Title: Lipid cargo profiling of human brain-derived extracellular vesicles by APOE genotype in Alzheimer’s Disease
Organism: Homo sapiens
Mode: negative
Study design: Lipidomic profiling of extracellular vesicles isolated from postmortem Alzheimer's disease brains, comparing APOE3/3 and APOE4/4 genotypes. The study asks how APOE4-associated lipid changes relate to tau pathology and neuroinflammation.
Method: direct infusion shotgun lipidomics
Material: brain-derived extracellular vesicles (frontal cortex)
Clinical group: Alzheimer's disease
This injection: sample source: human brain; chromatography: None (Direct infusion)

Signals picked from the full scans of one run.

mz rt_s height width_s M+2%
779.581 150 6.5e4 16 -
776.440 150 6.4e4 5 -
818.534 150 6.3e4 6 -
622.961 150 5.9e4 8 -
975.925 150 5.9e4 4 -
925.929 150 5.4e4 4 -
821.939 150 5.3e4 4 -
719.507 150 5.3e4 8 -
842.594 150 4.9e4 8 -
767.545 151 1.2e5 10 -
641.429 151 1.2e5 7 -
727.550 151 1.2e5 10 -
661.386 151 1.2e5 6 -
689.478 151 1.1e5 20 -
842.858 151 1.1e5 9 -
815.567 151 1.0e5 13 -
849.644 151 9.7e4 11 -
606.891 151 9.6e4 18 -
771.535 151 8.9e4 13 -
586.316 151 7.3e4 15 -
821.569 151 7.2e4 13 -
874.657 151 6.6e4 7 -
919.641 151 6.1e4 9 -
827.522 151 5.7e4 5 -
708.941 151 4.5e4 3 -
859.665 151 4.1e4 6 -
603.515 151 1.1e5 23 -
834.625 152 5.3e4 6 -
700.531 152 1.1e5 10 -
793.602 152 1.0e5 12 -
794.571 152 9.9e4 8 -
599.502 152 8.8e4 19 -
786.933 152 8.3e4 12 -
635.358 152 7.4e4 22 -
600.496 152 7.2e4 19 -
775.570 152 6.7e4 24 -
774.967 152 6.4e4 6 -
617.494 152 4.1e4 3 -
818.491 153 1.0e5 12 -
769.963 153 5.0e4 4 -
